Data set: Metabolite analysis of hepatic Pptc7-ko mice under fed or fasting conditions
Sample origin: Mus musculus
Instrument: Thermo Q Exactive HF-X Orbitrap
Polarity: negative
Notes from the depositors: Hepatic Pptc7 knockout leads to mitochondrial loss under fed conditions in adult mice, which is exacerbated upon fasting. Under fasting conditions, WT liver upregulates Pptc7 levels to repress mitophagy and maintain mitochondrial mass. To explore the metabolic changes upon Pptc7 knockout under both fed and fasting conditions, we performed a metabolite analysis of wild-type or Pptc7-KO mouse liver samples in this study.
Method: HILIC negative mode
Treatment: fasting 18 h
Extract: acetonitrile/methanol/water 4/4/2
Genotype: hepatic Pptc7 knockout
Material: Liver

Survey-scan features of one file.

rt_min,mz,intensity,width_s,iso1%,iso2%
7.31,305.023,1.7e6,9,9,-
7.31,387.026,5.7e5,8,-,-
7.32,281.248,4.0e6,13,21,-
7.32,374.245,9.5e5,29,26,-
7.33,228.993,8.3e5,14,-,-
7.34,376.143,7.1e5,4,-,-
7.35,888.576,1.0e6,4,58,-
7.35,145.050,1.0e6,22,-,-
7.35,794.570,9.8e5,3,40,-
7.36,790.539,4.3e6,3,52,24
7.36,946.579,1.6e6,3,57,-
7.36,847.561,1.5e6,3,47,25
7.36,862.560,1.3e6,3,56,-
7.36,867.549,1.0e6,3,74,-
7.36,327.233,6.2e5,47,-,-
7.36,478.294,6.0e5,7,24,-
7.36,318.083,5.7e5,8,17,-
7.37,234.975,3.8e6,9,-,-
7.37,766.539,3.4e6,3,46,-
7.37,838.560,1.7e6,4,43,-
7.37,236.971,1.3e6,10,-,-
7.37,922.579,1.0e6,4,56,-
7.37,146.027,9.8e5,6,-,-
7.37,823.561,8.0e5,4,59,-
7.37,843.549,6.9e5,4,52,-
7.39,184.009,9.6e5,30,-,-
7.40,79.956,1.7e6,6,-,-
7.40,768.552,1.1e6,4,45,-
7.40,106.980,9.1e5,6,-,-
7.40,125.990,6.5e5,5,-,-
7.40,174.001,6.1e5,7,-,-
7.41,770.570,8.0e5,3,51,-
7.42,218.958,1.6e6,20,-,-
7.42,740.524,6.7e5,3,42,-
7.43,452.278,2.6e6,7,23,-
7.43,190.035,2.1e6,7,6,-
7.43,799.561,2.0e6,3,50,21
7.43,898.579,1.9e6,3,53,30
7.43,102.019,1.8e6,9,-,-
7.43,140.907,1.6e6,4,-,-
7.43,819.550,1.5e6,3,54,30
7.43,142.050,9.8e5,23,-,-
7.43,802.559,8.1e5,3,68,-
7.43,211.082,6.3e5,6,-,-
7.43,141.127,5.6e5,5,-,-
7.44,74.024,6.6e5,19,-,-
7.45,229.044,1.6e6,9,-,-
7.45,141.046,7.4e5,19,-,-
7.46,279.233,3.9e6,12,19,-
7.46,209.968,2.1e6,3,-,-
7.46,218.006,1.4e6,31,24,-
7.46,790.561,1.3e6,3,44,-
7.46,788.545,6.1e5,3,49,-
7.47,124.001,1.9e6,26,-,-
7.47,792.576,1.6e6,3,44,15
7.48,102.019,1.4e6,29,-,-
7.49,299.006,2.6e6,25,-,-
7.49,123.901,2.3e6,18,-,-
7.49,253.217,2.2e6,6,15,-
7.49,317.976,1.5e6,17,6,-
7.49,120.037,9.6e5,9,-,-
7.49,114.935,8.5e5,4,-,-
7.49,228.009,7.3e5,10,-,-
7.49,251.201,5.7e5,7,-,-
7.52,158.988,6.4e5,38,-,-
7.53,85.003,2.3e6,44,-,-
7.53,834.529,1.7e6,8,54,17
7.53,225.186,1.4e6,7,16,-
7.53,114.935,8.4e5,4,-,-
7.54,135.970,2.3e6,34,-,-
7.54,127.000,1.6e6,23,-,-
7.54,143.020,1.2e6,38,-,-
7.55,810.529,1.9e6,8,45,-
7.55,283.028,1.5e6,12,19,16
7.55,806.498,1.2e6,7,49,-
7.55,158.938,9.9e5,10,-,-
7.55,140.986,8.6e5,15,-,-
7.55,381.009,8.2e5,11,-,-
7.55,147.962,5.9e5,31,-,-
7.56,243.062,3.5e6,6,-,-
7.56,227.201,2.1e6,6,16,-
7.56,99.008,1.5e6,2,6,-
7.56,237.008,1.3e6,29,-,-
7.56,202.026,1.2e6,30,-,-
7.56,197.962,1.1e6,50,-,-
7.56,148.969,9.9e5,32,-,-
7.56,782.498,6.7e5,4,52,-
7.57,84.950,1.1e6,4,-,-
7.57,125.899,9.2e5,31,-,-
7.57,223.170,6.0e5,5,-,-
7.58,141.123,1.4e6,5,-,-
7.59,68.013,1.4e6,57,-,-
7.59,325.107,9.0e5,7,15,-
7.60,114.935,6.6e5,24,-,-
7.62,140.907,2.1e6,6,-,-
7.62,146.849,1.1e6,6,-,-
7.62,140.984,5.9e5,5,-,-
7.63,102.971,2.8e6,3,-,-
7.63,141.126,5.9e5,3,-,-
7.64,103.020,2.4e6,8,-,-
